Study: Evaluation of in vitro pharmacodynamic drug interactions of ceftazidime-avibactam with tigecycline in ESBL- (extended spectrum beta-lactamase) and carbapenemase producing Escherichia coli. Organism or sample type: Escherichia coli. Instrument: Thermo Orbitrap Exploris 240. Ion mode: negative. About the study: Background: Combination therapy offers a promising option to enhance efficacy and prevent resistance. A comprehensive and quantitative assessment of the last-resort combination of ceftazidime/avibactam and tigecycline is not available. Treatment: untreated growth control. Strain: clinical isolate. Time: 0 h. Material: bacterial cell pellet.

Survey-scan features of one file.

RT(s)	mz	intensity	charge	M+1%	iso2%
107	315.0949	2.9e5	1	10	-
107	157.8725	1.2e5	-	-	-
107	179.9188	7.8e4	-	-	-
108	65.0146	5.9e5	-	-	-
110	233.1046	3.1e5	1	11	-
110	710.4248	8.0e4	-	-	-
110	439.2931	7.8e4	1	27	-
111	136.8633	5.0e5	-	-	-
111	271.1665	2.8e5	1	13	-
111	334.1624	1.3e5	1	13	-
111	134.8651	9.2e5	-	-	-
111	171.0123	4.1e5	-	-	-
111	166.0512	1.9e5	-	-	-
112	132.8680	1.9e6	-	-	-
112	100.9337	7.2e4	-	-	-
113	202.0272	2.6e5	-	-	-
113	267.0923	1.5e5	1	16	-
113	263.0442	7.5e4	-	-	-
113	253.2175	1.4e6	-	-	-
113	136.8634	4.6e5	-	-	-
116	61.0181	2.1e6	-	-	-
116	106.0412	1.1e6	-	-	-
116	254.2209	2.4e5	-	-	-
116	328.1689	8.0e4	-	-	-
117	342.2403	8.5e5	1	17	-
117	167.8369	8.4e5	-	-	-
117	210.9319	7.4e4	-	-	-
118	378.2173	5.2e5	1	18	32
118	405.2363	4.0e5	1	17	-
118	251.0595	9.3e4	-	-	-
118	132.8680	1.7e6	-	-	-
118	180.9238	2.4e5	-	-	-
118	208.9348	1.8e5	-	-	-
118	329.1529	1.4e5	-	-	-
119	182.9217	1.0e5	-	-	-
120	147.0124	1.3e5	-	-	-
120	180.0371	9.7e4	-	-	-
121	61.0182	2.2e6	-	-	-
121	73.0296	1.4e6	-	-	-
121	106.0412	6.0e5	-	-	-
122	155.0020	4.8e5	-	-	-
122	136.8633	3.6e5	-	-	-
122	194.8559	9.0e4	-	-	-
123	132.8680	1.5e6	-	-	-
124	141.0171	1.3e6	-	-	-
124	106.0412	9.5e5	-	-	-
125	136.8634	3.5e5	-	-	-
126	132.8680	1.5e6	-	-	-
126	410.1173	1.1e5	-	-	-
126	383.0983	8.0e4	-	-	-
127	109.0409	2.0e5	-	-	-
127	145.0521	1.6e5	-	-	-
127	132.0569	1.3e5	-	-	-
127	107.0365	1.2e5	-	-	-
127	171.0680	1.2e5	-	-	-
127	107.0446	1.1e5	-	-	-
127	130.0413	1.1e5	-	-	-
127	157.0524	1.1e5	-	-	-
127	124.0518	1.0e5	-	-	-
127	92.0255	9.2e4	-	-	-
127	120.0569	8.9e4	-	-	-
127	118.0413	7.6e4	-	-	-
128	124.9916	9.6e5	1	3	-
128	143.0716	2.0e5	-	-	-
128	203.9397	1.2e5	-	-	-
128	60.0193	1.0e5	-	-	-
128	194.9740	8.9e4	-	-	-
128	134.0474	4.5e5	-	-	-
128	271.1302	1.2e5	1	15	-
129	61.0182	2.1e6	-	-	-
130	390.1810	3.1e5	1	20	35
130	466.1870	1.2e5	-	-	-
130	480.2029	1.1e5	1	26	-
130	248.0803	8.7e4	-	-	-
130	417.1999	4.1e5	1	20	-
130	354.2041	3.3e5	1	21	-
131	167.8369	7.6e5	-	-	-
131	165.0229	1.2e5	-	-	-
133	136.8634	3.6e5	-	-	-
133	126.9531	6.9e5	-	-	-
135	106.0412	9.4e5	-	-	-
135	115.0402	7.0e5	1	6	-
136	690.5068	1.0e5	-	-	-
137	61.0183	2.1e6	-	-	-
138	131.0716	3.5e5	-	-	-
138	673.9646	8.8e4	-	-	-
139	197.0431	2.4e5	1	6	-
139	170.0241	8.9e4	-	-	-
140	134.0474	2.1e6	1	6	-
140	136.8634	3.4e5	-	-	-
140	231.9459	3.1e5	1	6	57
140	233.1046	9.6e4	-	-	-
141	172.9581	1.2e5	-	-	-
141	243.1716	7.8e4	-	-	-
143	435.1561	1.4e5	1	19	-
144	61.0182	2.1e6	-	-	-
144	127.0015	8.5e4	-	-	-
145	372.1605	1.7e5	1	22	-
145	408.1373	1.1e5	-	-	-
145	141.0171	1.4e6	-	-	-
145	329.0855	9.6e5	1	10	-
146	326.1110	2.0e6	1	11	1
146	266.0897	6.3e5	1	12	-
146	312.0953	2.1e5	1	17	-
146	686.9725	1.2e5	-	-	-
146	82.9542	6.1e5	-	-	-
146	309.1707	1.6e5	1	17	-
146	117.9970	1.0e5	-	-	-
146	424.1500	8.7e4	1	22	35
147	136.8634	2.9e5	-	-	-
147	84.9513	2.0e5	-	-	-
148	106.0412	7.5e5	-	-	-
150	179.0383	1.3e5	-	-	-
151	437.1685	1.1e5	1	21	-
151	374.1729	1.8e5	1	23	-
151	410.1496	1.1e5	1	24	39
152	133.9919	1.2e6	1	4	4
153	167.8369	5.6e5	-	-	-
155	61.0182	2.1e6	-	-	-
155	136.8634	2.6e5	-	-	-
155	232.9249	1.0e5	-	-	-
156	135.0314	1.0e6	-	-	-
156	146.9662	6.7e5	-	-	-
156	170.8335	9.0e4	-	-	-
158	132.8680	1.1e6	-	-	-
158	136.8633	3.0e5	-	-	-
158	94.9951	1.9e5	-	-	-
159	106.0412	6.7e5	-	-	-
160	135.0314	2.1e6	-	-	-
160	202.1087	1.7e5	-	-	-
160	673.4628	1.1e5	-	-	-
160	224.8036	7.9e4	-	-	-
161	141.0171	1.3e6	-	-	-
161	167.8369	4.7e5	-	-	-
161	185.0821	1.1e5	-	-	-
162	73.0295	1.1e6	-	-	-
162	136.8633	2.9e5	-	-	-
163	65.0146	2.6e5	-	-	-
165	403.1840	1.4e6	1	16	3
165	243.0624	1.2e6	1	9	1
166	306.0581	2.2e6	1	8	-
166	340.1882	1.9e6	1	15	-
166	121.0296	1.4e6	1	7	-
166	376.1651	1.0e6	1	18	28
166	279.0390	1.8e6	1	9	30
166	379.1014	1.4e5	1	21	-
167	61.0181	2.2e6	-	-	-
167	73.0296	1.1e6	-	-	-
167	232.9298	1.3e5	-	-	-
167	235.9829	8.6e4	-	-	-
167	299.1151	7.1e4	1	18	-
168	217.0345	1.7e5	-	-	-
168	136.0284	1.6e5	-	-	-
168	234.9277	8.1e4	-	-	-
168	293.0519	6.0e5	1	11	-
168	220.0090	3.8e5	-	-	-
168	309.0259	3.2e5	1	13	8
168	171.0081	2.5e5	-	-	-
168	234.9566	9.9e4	-	-	-
168	173.0051	7.9e4	-	-	-
169	192.9900	1.3e5	-	-	-
169	71.0139	1.0e5	-	-	-
170	141.0171	1.1e6	-	-	-
170	106.0412	8.4e5	-	-	-
170	115.0038	2.0e5	-	-	-
171	314.2088	2.5e5	-	-	-
171	377.2049	1.2e5	1	20	-
172	136.8633	2.7e5	-	-	-
173	350.1858	8.4e4	-	-	-
174	110.9759	2.4e5	-	-	-
174	129.0195	1.0e5	-	-	-
176	136.8633	2.2e5	-	-	-
176	141.0171	1.5e6	-	-	-
176	190.0373	8.3e4	-	-	-
177	106.0412	1.1e6	-	-	-
177	167.8369	5.5e5	-	-	-
177	168.8365	9.7e4	-	-	-
178	194.9061	2.0e5	-	-	-
178	273.1458	8.4e4	-	-	-
178	172.8302	7.1e4	-	-	-
179	172.0982	2.3e5	1	11	-
179	149.0280	2.0e5	-	-	-
179	170.8335	1.3e5	-	-	-
179	173.8293	7.1e4	-	-	-
180	61.0182	2.0e6	-	-	-
180	73.0296	9.1e5	-	-	-
180	157.0507	1.1e5	-	-	-
181	182.9217	8.0e4	-	-	-
182	167.8369	5.8e5	-	-	-
182	169.8339	5.5e5	-	-	-
182	171.8320	1.9e5	-	-	-
182	229.1559	1.5e5	-	-	-
183	180.9238	1.9e5	-	-	-
184	136.8634	2.1e5	-	-	-
185	209.9492	1.9e6	-	-	-
185	194.8559	2.1e5	-	-	-
185	196.8531	1.3e5	-	-	-
185	217.8784	1.3e5	-	-	-
186	197.8524	8.0e4	-	-	-
186	421.1405	1.3e5	1	13	-
187	153.0195	2.9e5	-	-	-
188	223.8727	3.8e5	-	-	-
188	247.8925	7.4e4	-	-	-
188	223.7986	1.4e5	-	-	-
188	231.9437	1.1e5	-	-	-
188	225.8701	9.8e4	-	-	-
188	225.7961	7.8e4	-	-	-
189	161.9138	1.0e6	-	-	-
189	65.0146	9.0e5	-	-	-
189	221.8007	1.4e5	-	-	-
189	240.9023	1.1e5	-	-	-
189	222.8744	9.7e4	-	-	-
189	90.0098	9.3e4	-	-	-
189	186.9060	7.8e4	-	-	-
189	243.8995	1.4e6	-	-	-
189	248.8938	1.2e6	-	-	-
189	106.0412	1.0e6	-	-	-
189	210.9500	8.2e5	1	14	2
189	221.8748	7.7e5	-	-	-
189	250.8920	5.5e5	-	-	-
189	245.8949	5.4e5	-	-	-
189	198.9045	4.4e5	-	-	-
189	159.8870	3.6e5	-	-	-
189	162.9401	2.3e5	-	-	-
189	225.9268	1.7e5	-	-	-
189	162.9140	1.1e5	1	18	-
189	224.8714	8.9e4	-	-	-
189	107.0365	8.9e4	-	-	-
190	304.1153	4.4e5	1	12	-
191	61.0182	2.1e6	-	-	-
191	132.8680	6.8e5	-	-	-
191	62.9854	9.1e4	-	-	-
192	518.8244	7.1e4	-	-	-
193	73.0296	9.5e5	-	-	-
193	417.8733	1.0e5	-	-	-
194	433.8472	1.1e5	-	-	-
195	61.0183	2.2e6	-	-	-
195	196.8531	1.4e5	-	-	-
195	60.0192	9.2e4	-	-	-
196	356.1721	3.8e5	-	-	-
196	194.8559	1.8e5	-	-	-
197	99.0089	1.0e6	-	-	-
197	167.8369	4.2e5	-	-	-
197	129.0559	1.8e5	-	-	-
197	340.2246	8.2e4	-	-	-
198	355.1881	8.2e4	-	-	-
198	153.0195	6.5e5	1	8	-
199	73.0296	1.0e6	-	-	-
199	106.0412	8.6e5	1	4	-
199	169.8339	4.8e5	-	-	-
200	167.8369	5.4e5	-	-	-
201	132.8680	7.1e5	-	-	-
201	173.8293	8.1e4	-	-	-
201	61.0182	2.1e6	-	-	-
201	99.0089	1.4e6	1	4	-
201	136.8634	1.8e5	-	-	-
202	141.0171	1.3e6	-	-	-
202	131.0352	6.0e5	-	-	-
202	213.0383	1.2e5	-	-	-
202	106.0412	7.5e5	-	-	-
203	167.8369	5.1e5	-	-	-
204	61.0182	2.1e6	-	-	-
204	73.0296	1.1e6	-	-	-
204	106.0412	6.8e5	-	-	-
205	136.8634	1.5e5	-	-	-
205	170.8335	9.1e4	-	-	-
206	167.8369	5.2e5	-	-	-
206	171.8320	2.0e5	-	-	-
206	162.0424	1.3e5	-	-	-
206	329.1529	1.3e5	-	-	-
206	275.1040	2.3e5	1	17	-
206	208.9348	1.1e5	-	-	-
207	61.0182	2.1e6	-	-	-
207	172.9581	1.2e5	-	-	-
207	330.2038	1.2e5	-	-	-
209	190.0546	2.1e5	-	-	-
209	136.8634	1.6e5	-	-	-
211	73.0296	1.1e6	-	-	-
211	265.1481	7.7e4	-	-	-
212	325.1660	9.7e4	-	-	-
212	106.0412	6.0e5	1	11	-
212	65.0146	3.7e5	-	-	-
212	232.9249	9.2e4	-	-	-
213	73.0296	1.1e6	-	-	-
213	167.8369	4.1e5	-	-	-
213	109.0409	1.3e5	-	-	-
213	107.0365	8.9e4	-	-	-
213	145.0521	8.3e4	-	-	-
213	124.0518	8.0e4	-	-	-
214	155.0019	4.7e5	-	-	-
214	65.0146	3.1e5	-	-	-
215	141.0171	1.3e6	-	-	-
216	132.8680	6.3e5	-	-	-
217	179.0383	1.2e5	-	-	-
217	152.0296	3.4e5	-	-	-
218	136.8634	1.6e5	-	-	-
218	171.0678	7.6e4	-	-	-
219	132.8680	6.2e5	-	-	-
220	171.8319	7.2e4	-	-	-
221	151.0218	8.0e4	-	-	-
221	158.9393	8.5e4	-	-	-
223	151.0221	1.3e5	-	-	-
223	151.0015	8.8e4	-	-	-
224	61.0182	2.2e6	-	-	-
224	250.9516	2.3e5	-	-	-
224	151.0225	1.5e5	-	-	-
225	241.1196	2.0e6	1	11	1
225	304.1153	3.1e5	1	14	-
225	700.4863	1.1e5	-	-	-
225	151.0520	8.6e4	-	-	-
225	151.0315	8.2e4	-	-	-
226	170.0920	5.5e5	-	-	-
226	179.0352	1.1e5	1	17	-
226	153.0306	9.4e4	-	-	-
226	169.0621	7.7e4	-	-	-
227	151.0295	1.5e5	-	-	-
227	151.0512	9.4e4	-	-	-
227	147.0664	8.7e4	-	-	-
227	701.4908	7.5e4	-	-	-
227	61.0182	2.2e6	-	-	-
227	155.0019	4.5e5	-	-	-
227	248.9248	1.7e5	-	-	-
227	303.0598	9.4e4	-	-	-
227	393.1535	8.5e4	-	-	-
228	108.0205	3.4e5	1	6	4
228	233.0294	8.2e4	-	-	-
228	687.9800	7.5e4	-	-	-
229	170.0920	6.8e5	-	-	-
229	152.0234	3.3e5	-	-	-
229	341.0159	3.2e5	-	-	-
229	250.9226	1.0e5	-	-	-
229	364.9820	1.0e5	-	-	-
229	208.9850	8.2e4	-	-	-
229	73.0296	1.2e6	-	-	-
229	106.0412	8.6e5	-	-	-
229	325.0418	7.3e5	1	13	-
229	214.0220	5.4e5	-	-	-
230	236.0040	2.9e5	1	7	-
230	196.0114	1.5e5	-	-	-
231	182.0322	1.0e5	-	-	-
231	700.9881	9.7e4	-	-	-
232	106.0412	8.0e5	-	-	-
232	73.0296	1.2e6	-	-	-
233	61.0183	2.0e6	-	-	-
233	170.0921	1.0e6	-	-	-
233	132.8680	4.6e5	-	-	-
234	61.0182	2.1e6	-	-	-
234	348.1604	8.7e4	1	19	-
234	291.1023	8.1e4	-	-	-
236	251.0594	9.5e4	-	-	-
238	137.1047	3.7e5	-	-	-
238	60.0171	8.5e4	-	-	-
238	141.0171	1.2e6	-	-	-
238	106.0412	1.1e6	-	-	-
238	155.0019	4.7e5	-	-	-
240	83.0252	6.6e5	1	3	-
240	109.0408	2.7e5	-	-	-
240	91.0302	2.4e5	-	-	-
240	145.0522	1.9e5	-	-	-
240	107.0364	1.8e5	-	-	-
240	130.0412	1.4e5	-	-	-
240	132.0569	1.4e5	-	-	-
240	107.0445	1.3e5	-	-	-
240	92.0255	1.2e5	-	-	-
240	124.0518	1.2e5	-	-	-
240	120.0569	1.0e5	-	-	-
240	118.0412	9.6e4	-	-	-
240	131.0365	9.2e4	-	-	-
240	65.9986	8.6e4	-	-	-
240	133.0521	8.3e4	-	-	-
241	171.0679	1.8e5	-	-	-
241	157.0522	1.1e5	-	-	-
241	186.0788	1.0e5	-	-	-
241	163.0628	1.0e5	-	-	-
241	159.0679	9.3e4	-	-	-
241	198.0787	8.5e4	-	-	-
241	203.9396	8.4e4	-	-	-
241	172.0632	8.1e4	-	-	-
241	213.0897	7.5e4	-	-	-
241	87.0452	8.3e4	-	-	-
242	116.9287	2.1e5	-	-	-
243	167.8369	1.2e5	-	-	-
243	169.8338	9.3e4	-	-	-
243	61.0181	2.1e6	-	-	-
243	326.2088	1.1e5	-	-	-
244	73.0295	1.1e6	-	-	-
244	141.0170	1.3e6	-	-	-
244	146.9661	7.5e5	-	-	-
244	304.9792	9.4e4	-	-	-
245	87.0088	4.7e5	-	-	-
245	316.1880	1.2e5	-	-	-
245	167.8368	1.2e5	-	-	-
246	61.9891	7.3e4	-	-	-
246	227.1039	1.6e5	1	15	-
247	65.0146	3.7e5	-	-	-
247	194.9060	2.6e5	-	-	-
247	85.0296	1.5e5	-	-	-
248	167.8369	7.7e4	-	-	-
248	232.9248	7.1e4	-	-	-
248	61.0182	2.1e6	-	-	-
